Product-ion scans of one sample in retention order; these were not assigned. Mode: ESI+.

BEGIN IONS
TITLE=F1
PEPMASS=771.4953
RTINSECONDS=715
108.0831 8
157.1422 5
158.9667 6
176.9978 7
195.0017 36
226.9506 40
237.2178 6
257.1146 5
265.9647 8
339.2936 5
352.9597 5
362.9243 10
430.9128 35
431.1093 6
431.9176 13
455.2505 6
459.5611 5
465.9470 6
474.2687 5
481.2793 7
498.8979 18
533.3322 6
566.8849 14
577.5199 7
634.8762 6
702.8761 7
769.4988 19
771.4864 100
END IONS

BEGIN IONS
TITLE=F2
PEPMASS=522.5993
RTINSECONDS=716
108.0814 33
161.1128 27
176.0937 29
179.1804 31
216.9160 26
226.9585 27
230.1041 29
239.0847 27
256.9551 27
258.1494 32
262.1383 26
268.2948 26
288.1952 27
349.1683 39
375.8561 33
386.2416 33
387.1454 27
478.0286 27
492.3022 27
504.2940 29
505.3445 27
519.3188 39
519.4323 29
519.5308 27
520.1308 37
520.2149 27
520.3096 30
522.5957 100
END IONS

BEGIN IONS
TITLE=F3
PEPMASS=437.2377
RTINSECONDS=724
149.0285 3
163.0324 3
184.8880 5
226.9514 7
289.2426 2
301.0037 3
304.9866 2
309.0446 2
320.8705 3
337.0062 2
339.7659 2
345.1933 2
367.2378 3
373.3023 4
394.4289 3
396.4183 2
408.0107 2
411.1920 3
416.2548 2
434.2084 3
434.3078 2
435.2243 7
435.2665 2
437.2346 100
END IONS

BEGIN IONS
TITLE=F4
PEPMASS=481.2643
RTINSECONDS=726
111.0723 6
142.1298 8
195.1360 7
225.1094 5
226.9513 7
227.9543 5
242.8374 7
251.0792 6
265.9665 5
277.9687 5
412.3437 5
413.2573 5
423.0177 5
437.7032 5
439.3031 5
441.3003 21
442.2964 8
478.0157 7
479.2478 4
479.4437 5
479.7617 6
481.2604 100
END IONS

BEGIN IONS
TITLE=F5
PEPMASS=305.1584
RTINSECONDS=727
111.8999 3
129.9877 3
197.7684 3
242.2082 3
249.1973 3
256.2666 3
265.0611 4
266.1481 3
281.8966 3
296.3210 4
302.1342 3
303.0575 3
303.1040 8
303.1339 13
303.2027 3
305.1563 100
END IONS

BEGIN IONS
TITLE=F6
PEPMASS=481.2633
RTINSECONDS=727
200.8414 5
233.0744 5
242.9795 6
257.1337 5
296.9001 5
311.2352 5
342.4196 5
345.0166 5
349.2054 5
437.2368 5
441.3004 22
442.2998 7
443.3154 6
447.2537 5
455.0763 6
473.0518 5
477.8763 6
478.7857 5
479.2531 5
479.3951 5
481.2612 100
END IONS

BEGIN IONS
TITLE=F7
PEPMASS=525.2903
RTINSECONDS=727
122.0922 8
166.0931 8
199.2037 7
226.9569 10
252.1427 7
260.1737 9
266.2584 10
270.0771 7
273.1332 9
288.1907 9
323.1232 7
331.0323 9
352.8985 7
355.2397 9
396.2297 7
423.5127 8
455.3065 7
456.3064 7
521.3112 11
522.3248 7
522.5924 22
522.6658 8
523.2798 6
523.4190 8
523.6029 20
525.2891 100
END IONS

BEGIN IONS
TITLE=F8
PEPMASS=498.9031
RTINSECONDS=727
52.0028 7
156.0416 6
158.0338 6
158.9622 23
177.1090 6
199.9514 10
226.9501 100
227.9511 8
231.0860 6
261.1695 8
264.1329 6
294.9431 6
319.1299 6
329.1706 6
361.1443 7
362.9225 9
389.1602 6
419.2324 6
433.2395 6
451.3700 8
455.3083 12
458.9300 6
459.0028 6
463.2708 6
463.7819 7
496.3022 9
496.8287 6
497.2943 6
END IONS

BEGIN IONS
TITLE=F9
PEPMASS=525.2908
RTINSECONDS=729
133.0886 9
184.8871 6
208.9635 6
259.0448 6
259.0704 6
260.1749 7
267.1841 6
289.0803 6
289.1953 8
302.3170 6
311.6947 7
320.8591 6
361.2760 6
388.8486 5
407.2115 6
419.2235 7
457.2556 8
477.2580 6
490.2770 6
493.9272 6
516.8769 6
522.2787 6
522.3192 6
522.3876 6
522.5986 28
523.2641 10
523.5939 28
525.2874 100
END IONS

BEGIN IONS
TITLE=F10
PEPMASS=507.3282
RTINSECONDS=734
149.1308 7
165.0102 7
200.9740 7
226.9549 9
246.0975 8
248.1243 9
287.1457 7
302.2864 10
303.0999 7
311.2002 13
353.1840 8
381.1900 14
421.2148 8
426.2073 7
435.2297 8
437.2357 34
438.1944 8
438.2423 10
441.2956 8
458.2910 8
463.2624 9
481.9431 10
487.2560 8
493.0751 8
504.1689 7
505.1299 10
505.3419 16
507.3227 100
END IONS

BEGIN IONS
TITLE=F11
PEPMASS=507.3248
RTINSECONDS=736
144.0721 6
152.9358 9
160.0414 7
226.9462 11
226.9702 8
227.1381 7
233.1143 8
243.1275 9
254.2516 7
268.7157 6
291.2198 8
304.9698 11
320.7924 9
371.1645 6
409.1544 6
437.2352 22
438.2324 7
440.8938 7
441.2983 11
442.2976 7
445.2243 8
454.6739 8
461.2139 6
469.3431 6
504.4019 8
505.2494 8
505.3989 8
507.3200 100
END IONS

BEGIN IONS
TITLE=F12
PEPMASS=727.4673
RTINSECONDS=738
109.0996 6
120.9660 15
121.0920 8
121.8859 8
122.0959 38
164.0066 17
173.0733 6
226.9507 7
255.1567 6
295.1837 6
326.2789 7
420.9174 7
430.9242 6
472.1400 7
563.5034 13
564.5023 9
585.4702 9
585.5346 7
589.5187 15
590.5223 13
593.5085 6
663.9099 8
685.4406 27
686.4402 14
711.3666 6
722.6614 6
725.8165 7
727.4611 100
END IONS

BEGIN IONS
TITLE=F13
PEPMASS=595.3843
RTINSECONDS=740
142.0589 6
151.9631 7
155.0668 6
171.0585 6
184.8906 7
187.0558 5
201.1691 6
226.9460 6
274.8993 6
312.2934 6
325.2233 5
450.2685 6
457.0235 7
458.9482 6
497.3756 6
525.2870 16
526.2893 9
531.3685 6
547.2586 6
549.4205 6
552.9566 6
558.5524 6
592.3315 7
592.3975 12
593.3350 11
593.4429 6
593.5283 11
595.3834 100
END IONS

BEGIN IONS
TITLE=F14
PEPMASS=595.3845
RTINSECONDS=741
111.0450 3
151.1202 3
193.0487 4
200.1513 4
216.1725 4
226.9523 9
242.9350 4
294.9597 4
315.0980 4
363.1892 4
426.2814 4
441.2027 4
455.3186 3
458.1335 4
499.4846 4
524.8383 4
525.2859 13
526.2806 12
548.3799 4
562.3527 4
563.6132 4
564.8561 4
566.3514 4
579.3424 4
592.3436 4
592.3956 6
593.3655 12
595.3810 100
END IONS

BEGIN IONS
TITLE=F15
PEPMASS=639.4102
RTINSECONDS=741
122.0945 11
132.9902 5
158.9635 5
243.1165 5
254.2102 5
311.3161 6
312.2928 5
324.1400 6
358.9133 6
362.9186 5
381.2878 6
428.9562 6
434.8896 7
447.8798 6
472.9353 6
496.2527 6
510.8163 8
510.9557 6
525.3398 5
553.2819 5
557.2664 6
569.3200 12
570.3081 7
571.5292 5
584.5309 5
593.6155 6
625.4033 6
639.4079 100
END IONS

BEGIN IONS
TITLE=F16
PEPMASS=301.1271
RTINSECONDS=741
50.9479 9
134.9686 10
165.0154 7
179.1672 7
237.1720 8
262.0225 8
267.1555 8
299.1158 7
299.1536 8
299.2087 11
301.1284 100
END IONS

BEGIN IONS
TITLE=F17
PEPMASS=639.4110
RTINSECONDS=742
141.0526 5
158.9669 4
199.0943 4
247.8267 6
255.1596 5
265.9535 4
271.1541 5
275.1099 6
283.2664 7
288.1480 5
344.9983 4
360.1998 5
362.9297 9
363.9024 5
432.3539 5
439.1655 5
491.2655 5
499.0934 4
563.6179 5
565.3433 4
569.3225 5
570.3104 6
594.6035 4
636.3602 5
636.5504 5
637.3953 7
637.4343 8
639.4080 100
END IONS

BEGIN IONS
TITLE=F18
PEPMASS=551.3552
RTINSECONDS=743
102.0936 7
155.0677 8
200.1035 8
216.9220 7
226.9550 7
265.9564 8
270.2785 29
283.1175 7
286.1386 7
298.3076 11
298.3430 8
299.3085 7
311.2948 46
362.9238 7
441.2988 7
462.9799 7
481.2612 23
482.2574 10
484.7954 8
485.9176 9
507.4088 8
510.9243 7
529.7131 8
548.4918 8
549.3418 15
549.4719 8
549.5102 10
551.3534 100
END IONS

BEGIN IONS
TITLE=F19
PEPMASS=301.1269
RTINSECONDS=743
104.9928 6
130.0626 6
146.0586 7
182.8990 8
184.1713 6
184.8902 7
196.2410 7
208.2628 7
229.0220 7
232.9683 13
235.1264 6
255.1469 6
283.1777 6
299.0986 6
299.1632 8
299.2156 7
301.1243 100
END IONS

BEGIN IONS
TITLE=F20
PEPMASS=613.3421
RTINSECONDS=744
120.8446 8
135.0194 8
158.9633 7
173.0809 7
176.0700 7
177.1117 9
207.0471 10
209.0416 12
216.9191 7
221.0943 7
226.9520 13
265.1786 9
270.9792 12
271.0755 7
283.2594 7
304.9874 8
319.1336 10
356.0686 7
437.1872 8
474.9433 13
548.9764 7
549.1676 7
609.4120 9
609.7393 11
610.1078 9
611.3229 8
611.3986 7
613.3408 100
END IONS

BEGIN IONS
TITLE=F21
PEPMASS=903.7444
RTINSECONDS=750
93.0568 8
158.9630 19
175.1100 8
215.1378 9
226.9498 100
235.1260 11
243.1192 9
282.1770 9
294.9438 9
333.1096 9
352.8994 9
430.9099 17
498.9106 8
535.4335 8
566.8895 18
595.8455 9
599.5375 9
634.8757 12
648.4700 10
702.8699 11
748.4930 10
764.5028 9
765.4694 9
766.4518 11
770.8294 14
770.8673 11
793.4898 9
799.8133 10
END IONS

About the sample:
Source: Pseudomonas
Acquired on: maXis
Preparation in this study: Bacterial cultures extracted with ethyl acetate or methanol; LC-MS on a maXis qTOF.
Study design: Pseudomonas isolates from human cystic fibrosis lungs were cultured and extracted with ethyl acetate or methanol for metabolomics. Controls are solvent or medium blanks. The design compares extraction solvents across isolates.
Extract: ethyl acetate
Dataset: Pseudomonas Isolates HumanLung CF
